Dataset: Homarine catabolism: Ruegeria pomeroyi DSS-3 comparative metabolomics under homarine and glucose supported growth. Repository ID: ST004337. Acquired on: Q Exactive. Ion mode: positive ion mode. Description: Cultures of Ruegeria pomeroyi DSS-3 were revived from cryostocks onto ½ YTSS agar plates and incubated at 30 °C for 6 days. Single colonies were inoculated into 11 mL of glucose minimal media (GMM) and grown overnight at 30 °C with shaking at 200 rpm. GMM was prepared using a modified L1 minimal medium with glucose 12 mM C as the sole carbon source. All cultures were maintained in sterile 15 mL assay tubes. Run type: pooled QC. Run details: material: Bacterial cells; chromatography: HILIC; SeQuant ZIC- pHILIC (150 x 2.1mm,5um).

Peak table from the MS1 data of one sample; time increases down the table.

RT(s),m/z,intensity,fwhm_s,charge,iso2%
117,233.102,5.2e4,9,-,-
117,168.102,3.4e4,9,-,-
117,160.133,2.3e4,19,-,-
117,268.139,2.2e4,9,-,-
117,148.106,2.2e4,11,-,-
117,129.102,1.9e4,7,-,-
117,162.111,1.8e4,22,-,-
117,136.087,1.7e4,18,-,-
118,193.128,2.6e4,9,-,-
118,345.116,1.8e4,6,-,-
118,127.050,1.3e4,8,-,-
119,167.107,7.7e4,13,-,-
119,143.107,6.0e4,10,-,-
119,225.110,3.8e4,13,-,-
119,125.096,3.2e4,9,-,-
119,343.153,1.7e4,10,-,-
119,248.186,1.5e4,5,-,-
120,151.092,1.1e5,12,-,-
120,192.159,5.8e4,9,-,-
120,326.217,4.2e4,23,-,-
120,248.222,4.1e4,14,-,-
120,185.117,3.8e4,12,-,-
120,236.113,2.8e4,13,-,-
120,150.085,2.1e4,10,-,-
120,475.297,1.9e4,20,-,-
121,256.176,1.1e5,8,-,-
121,198.149,5.1e4,93,-,-
121,229.191,3.4e4,15,-,-
121,342.176,1.8e4,11,-,-
121,85.065,1.7e4,12,-,-
121,81.071,1.3e4,5,-,-
121,405.200,1.3e4,11,-,-
121,186.185,1.3e4,12,-,-
121,115.123,1.3e4,13,-,-
122,296.170,9.1e4,15,1,-
122,116.107,5.0e4,18,-,-
122,174.149,2.6e4,16,-,-
122,199.040,2.1e4,6,-,-
122,216.160,1.9e4,9,-,-
122,95.050,1.8e4,39,-,-
122,130.065,1.7e4,15,-,-
122,222.149,1.7e4,12,-,-
122,338.145,1.6e4,6,-,-
123,343.296,6.1e4,61,-,-
123,84.081,1.8e4,32,-,-
123,269.100,1.7e4,11,-,-
123,111.044,1.5e4,5,-,-
123,234.206,1.4e4,7,-,-
123,227.201,1.4e4,10,-,-
123,153.077,1.3e4,18,-,-
123,150.103,1.3e4,13,-,-
124,226.129,2.9e4,6,-,-
124,334.310,1.6e4,22,-,-
124,296.141,1.4e4,8,-,-
125,157.084,2.2e4,4,-,-
125,335.134,1.6e4,7,-,-
125,149.117,1.4e4,10,-,-
125,218.212,1.4e4,10,-,-
125,245.095,1.4e4,8,-,-
125,370.171,1.2e5,7,1,-
125,240.087,7.1e4,8,-,-
125,152.128,3.4e4,7,-,-
125,117.091,1.6e4,6,-,-
126,246.206,9.9e4,14,1,-
126,135.102,3.9e4,7,-,-
126,164.084,3.2e4,10,-,-
126,382.171,2.9e4,10,-,-
126,474.894,2.0e4,18,-,-
126,151.123,1.6e4,30,-,-
126,105.070,1.4e4,4,-,-
126,220.170,1.4e4,9,-,-
126,304.285,1.3e4,35,-,-
127,177.112,1.1e5,7,-,-
127,312.202,1.1e5,15,1,-
127,89.060,9.9e4,7,-,-
127,312.165,5.3e4,6,-,-
127,174.113,4.3e4,8,-,-
127,240.181,2.6e4,7,-,-
127,680.480,2.5e4,28,-,-
127,238.165,2.3e4,11,-,-
127,290.160,2.3e4,10,-,-
127,396.916,2.0e4,14,-,-
127,262.124,2.0e4,19,-,-
127,141.066,1.7e4,7,-,-
127,398.374,1.6e4,7,-,-
127,172.170,1.4e4,6,-,-
127,350.326,1.4e4,7,-,-
128,209.122,7.5e4,9,-,-
128,267.108,6.9e4,7,-,-
128,289.089,6.1e4,6,-,-
128,155.118,5.3e4,12,-,-
128,342.202,4.6e4,13,-,-
128,341.093,2.3e4,5,-,-
128,169.086,2.2e4,18,-,-
128,358.207,2.0e4,6,-,-
128,232.154,1.8e4,11,-,-
128,175.148,1.8e4,10,-,-
128,285.200,1.6e4,8,-,-
128,213.147,1.4e4,8,-,-
129,105.045,5.3e4,40,-,-
129,283.139,4.1e4,7,-,-
129,182.190,2.0e4,39,-,-
129,280.165,1.9e4,4,-,-
129,113.108,1.6e4,15,-,-
129,302.148,1.5e4,9,-,-
129,237.123,1.4e4,11,-,-
130,300.165,5.9e4,8,-,-
130,298.150,5.8e4,6,-,-
130,181.127,3.8e4,9,-,-
130,281.123,3.4e4,5,-,-
130,240.171,2.0e4,21,-,-
130,243.183,1.6e4,5,-,-
130,191.164,1.5e4,10,-,-
130,211.108,1.4e4,26,-,-
130,242.158,1.3e4,7,-,-
130,135.117,1.3e4,16,-,-
131,133.076,3.6e4,12,-,-
131,133.064,2.5e4,19,-,-
131,139.075,1.3e4,16,-,-
132,126.055,8.9e4,5,-,-
132,213.117,8.1e4,5,-,-
132,203.139,4.1e4,9,-,-
132,227.175,3.5e4,6,-,-
132,316.285,3.4e4,9,-,-
132,181.026,3.1e4,5,-,-
132,299.163,2.8e4,8,-,-
132,257.100,2.4e4,6,-,-
132,198.053,1.7e4,4,-,-
132,87.045,1.5e4,14,-,-
133,90.056,1.0e5,5,-,-
133,99.045,1.0e5,5,-,-
133,872.333,7.5e4,8,1,-
133,152.071,6.2e4,5,-,-
133,156.102,5.6e4,48,-,-
133,124.076,4.8e4,12,-,-
133,313.176,4.5e4,63,-,-
133,166.086,4.3e4,9,-,-
133,279.134,4.2e4,8,-,-
133,186.113,4.2e4,8,-,-
133,286.150,4.1e4,7,-,-
133,217.107,4.0e4,6,-,-
133,359.243,3.6e4,7,-,-
133,155.107,3.6e4,10,-,-
133,316.198,3.3e4,5,-,-
133,184.133,2.5e4,31,-,-
133,268.139,2.4e4,5,-,-
133,187.144,2.3e4,5,-,-
133,136.100,2.3e4,9,-,-
133,134.090,2.2e4,10,-,-
133,147.055,1.8e4,13,-,-
133,258.279,1.7e4,59,-,-
133,184.097,1.6e4,10,-,-
133,139.095,1.3e4,9,-,-
134,172.097,1.0e5,6,-,-
134,188.128,8.9e4,4,-,-
134,142.123,8.7e4,5,-,-
134,138.055,6.3e4,4,-,-
134,450.249,6.2e4,4,-,-
134,192.096,6.2e4,5,-,-
134,189.123,5.9e4,4,-,-
134,874.345,3.6e4,7,-,-
134,228.123,3.4e4,6,-,-
134,144.102,3.3e4,9,-,-
134,445.183,3.2e4,7,-,-
134,116.017,2.7e4,6,-,-
134,228.098,2.3e4,5,-,-
134,86.097,2.1e4,49,-,-
134,318.154,1.9e4,7,-,-
134,245.139,1.7e4,14,-,-
134,313.285,1.3e4,13,-,-
135,129.066,1.1e5,4,-,-
135,232.119,1.0e5,4,-,-
135,109.076,1.0e5,4,-,-
135,223.118,9.1e4,4,-,-
135,69.045,9.0e4,8,-,-
135,233.114,8.8e4,5,-,-
135,99.092,8.8e4,4,-,-
135,204.124,8.8e4,5,-,-
135,216.124,8.2e4,5,-,-
135,188.093,8.1e4,5,-,-
135,195.088,8.1e4,5,-,-
135,129.102,7.9e4,5,-,-
135,141.066,7.2e4,3,-,-
135,246.134,6.3e4,3,-,-
135,130.061,6.3e4,5,-,-
135,138.085,6.2e4,3,-,-
135,100.040,6.1e4,17,-,-
135,155.082,6.0e4,4,-,-
135,137.071,5.9e4,5,-,-
135,114.055,5.6e4,4,-,-
135,250.129,5.2e4,5,-,-
135,141.102,5.0e4,8,-,-
135,96.056,4.8e4,6,-,-
135,132.077,4.2e4,8,-,-
135,111.067,4.1e4,20,-,-
135,127.050,3.9e4,5,-,-
135,113.108,3.9e4,3,-,-
135,244.118,3.7e4,7,-,-
135,72.045,3.3e4,3,-,-
135,105.068,3.3e4,10,-,-
135,115.051,3.1e4,18,-,-
135,82.066,3.0e4,8,-,-
135,206.139,2.9e4,8,-,-
135,68.050,2.8e4,8,-,-
135,120.056,2.7e4,9,-,-
135,218.139,2.6e4,8,-,-
135,176.139,2.4e4,30,-,-
135,257.150,2.4e4,12,-,-
135,142.086,2.2e4,55,-,-
135,231.123,2.1e4,13,-,-
135,170.129,2.1e4,13,-,-
135,198.113,2.0e4,36,-,-
135,153.066,2.0e4,8,-,-
136,155.034,3.4e4,5,-,-
136,330.264,1.8e4,34,-,-
137,193.095,4.8e4,31,-,-
137,158.081,2.7e4,30,-,-
137,160.097,1.9e4,28,-,-
137,97.992,1.8e4,28,-,-
137,226.107,1.5e4,19,-,-
138,144.066,3.6e4,76,-,-
138,329.280,3.1e4,53,-,-
138,222.113,2.0e4,81,-,-
138,101.079,1.8e4,36,-,-
138,174.185,1.4e4,55,-,-
138,251.223,1.3e4,15,-,-
138,371.363,1.3e4,9,-,-
139,106.087,1.2e5,88,-,-
139,298.097,5.7e4,25,-,-
139,423.183,1.9e4,16,-,-
139,340.348,1.6e4,14,-,-
139,189.073,1.5e4,13,-,-
139,105.068,1.5e4,127,-,-
139,356.880,1.5e4,40,-,-
139,87.064,1.4e4,75,-,-
139,105.070,1.3e4,10,-,-
140,315.301,5.0e4,53,-,-
140,139.018,4.4e4,22,-,-
140,139.050,3.4e4,9,-,-
140,133.063,2.0e4,6,-,-
140,183.102,1.8e4,30,-,-
140,245.150,1.3e4,6,-,-
140,380.337,1.3e4,37,-,-
141,60.058,6.8e4,316,-,-
141,278.903,3.3e4,36,-,-
142,225.207,1.1e5,64,-,-
142,304.248,1.6e4,8,-,-
142,78.956,1.5e4,38,-,-
143,89.108,1.7e4,56,-,-
143,144.927,1.6e4,30,-,-
143,170.154,1.3e4,6,-,-
143,151.123,1.3e4,11,-,-
144,226.128,2.3e4,9,-,-
144,121.040,2.3e4,20,-,-
144,120.091,1.6e4,23,-,-
144,115.123,1.4e4,22,-,-
144,266.100,1.3e4,31,-,-
145,276.108,9.1e4,12,1,-
145,295.210,1.4e4,12,-,-
145,213.094,1.4e4,90,-,-
145,120.056,1.4e4,13,-,-
145,245.095,1.4e4,51,-,-
146,139.050,4.3e4,9,-,-
146,120.066,2.0e4,100,-,-
146,131.163,1.6e4,44,-,-
146,334.310,1.4e4,8,-,-
146,121.076,1.3e4,7,-,-
147,445.165,2.7e4,30,-,-
147,133.063,1.8e4,6,-,-
147,170.970,1.7e4,11,-,-
147,284.295,1.5e4,70,-,-
147,319.055,1.3e4,37,-,-
148,408.368,1.4e4,11,-,-
148,84.081,1.3e4,28,-,-
149,127.073,6.5e4,111,-,-
149,681.483,1.5e4,7,-,-
150,96.045,7.8e4,18,-,-
150,101.116,1.3e4,56,-,-
151,125.043,2.1e4,18,-,-
151,218.936,1.5e4,65,-,-
151,371.363,1.4e4,9,-,-
152,231.251,1.5e4,15,-,-
153,168.102,1.3e4,10,-,-
155,139.050,3.7e4,20,-,-
155,140.959,1.4e4,6,-,-
155,212.165,1.3e4,30,-,-
155,220.170,1.3e4,20,-,-
155,432.238,1.3e4,30,-,-
156,438.379,1.6e4,55,-,-
156,237.196,1.5e4,22,-,-
159,142.117,1.6e4,53,-,-
159,101.060,1.3e4,21,-,-
160,123.117,1.6e4,25,-,-
160,151.092,1.5e4,22,-,-
160,211.108,1.3e4,16,-,-
161,201.241,7.1e4,51,-,-
161,408.368,1.5e4,50,-,-
161,124.059,1.4e4,24,-,-
165,91.051,8.1e4,144,-,-
165,80.948,1.7e4,61,-,-
165,68.050,1.3e4,34,-,-
165,231.251,1.3e4,14,-,-
165,115.070,1.7e4,19,-,-
166,213.148,1.3e4,45,-,-
168,217.159,1.5e4,14,-,-
168,366.373,1.4e4,43,-,-
169,146.081,1.6e4,38,-,-
169,121.076,1.3e4,10,-,-
169,168.069,1.3e4,10,-,-
170,162.009,1.5e4,44,-,-
170,304.248,1.4e4,44,-,-
171,209.154,1.7e4,148,-,-
171,220.170,1.5e4,56,-,-
172,190.957,7.3e4,34,-,-
172,188.958,7.3e4,34,-,-
173,149.931,1.4e4,15,-,-
174,105.045,5.4e4,30,-,-
174,147.931,1.5e4,28,-,-
177,139.050,3.1e4,13,-,-
177,149.117,1.3e4,15,-,-
178,167.093,2.5e4,29,-,-
178,89.108,1.6e4,56,-,-
178,242.158,1.5e4,65,-,-
178,122.060,1.3e4,30,-,-
179,302.305,1.5e4,53,-,-
179,371.363,1.4e4,32,-,-
179,139.112,1.4e4,32,-,-
179,214.144,1.3e4,35,-,-
180,364.342,1.4e4,20,-,-
180,258.243,1.3e4,13,-,-
181,69.045,5.6e4,21,-,-
181,168.096,1.5e4,26,-,-
182,189.123,1.5e4,48,-,-
183,398.374,1.7e4,40,-,-
183,317.192,1.6e4,139,-,-
183,295.210,1.4e4,21,-,-
184,330.264,1.4e4,14,-,-
185,185.154,1.3e4,47,-,-
185,181.122,1.3e4,7,-,-
186,131.075,4.4e4,16,-,-
186,139.050,3.3e4,41,-,-
186,172.153,1.5e4,43,-,-
188,106.087,9.2e4,34,-,-
188,360.324,1.7e4,59,-,-
188,169.108,1.6e4,7,-,-
189,175.039,4.2e4,18,-,-
189,216.066,3.5e4,33,-,-
192,300.290,1.5e4,16,-,-
193,125.082,7.4e4,11,-,-
193,332.162,1.9e4,56,-,-
193,181.170,1.3e4,37,-,-
194,304.284,1.6e4,44,-,-
196,295.210,1.3e4,36,-,-
198,170.078,3.2e4,22,-,-
198,202.217,1.5e4,35,-,-
199,124.103,1.4e4,65,-,-
201,141.077,2.9e4,5,-,-
201,244.118,1.3e4,8,-,-
202,125.082,1.0e5,25,-,-
202,114.055,1.4e4,40,-,-
203,123.067,6.2e4,8,-,-
203,112.062,5.3e4,13,-,-
203,138.103,2.7e4,10,-,-
203,161.082,2.1e4,6,-,-
203,169.122,1.4e4,5,-,-
204,85.040,1.8e4,17,-,-
205,152.068,2.3e4,17,-,-
205,125.043,2.2e4,26,-,-
205,121.089,1.7e4,150,-,-
205,350.326,1.5e4,76,-,-
205,318.300,1.3e4,7,-,-
206,85.077,1.1e5,9,-,-
206,117.066,1.1e5,4,-,-
206,154.098,1.1e5,4,-,-
206,103.087,1.0e5,4,-,-
206,151.097,1.0e5,4,-,-
206,84.056,9.8e4,10,-,-
206,145.097,9.7e4,4,-,-
206,102.067,9.5e4,4,-,-
206,89.072,8.3e4,4,-,-
206,126.103,7.8e4,4,-,-
206,172.087,7.0e4,21,-,-
206,136.087,6.9e4,10,-,-
206,115.087,6.6e4,5,-,-
206,156.077,6.5e4,9,-,-
206,169.109,6.3e4,8,-,-
206,131.082,6.1e4,8,-,-
206,164.093,5.9e4,10,-,-
206,139.098,5.7e4,8,-,-
206,128.082,5.5e4,8,-,-
206,116.082,5.2e4,9,-,-
206,99.067,4.9e4,6,-,-
206,163.098,4.6e4,10,-,-
206,179.093,4.6e4,11,-,-
206,167.093,4.1e4,10,-,-
206,220.119,4.0e4,9,-,-
206,69.045,4.0e4,17,-,-
206,129.102,2.8e4,10,-,-
206,144.077,2.6e4,10,-,-
206,142.061,2.5e4,10,-,-
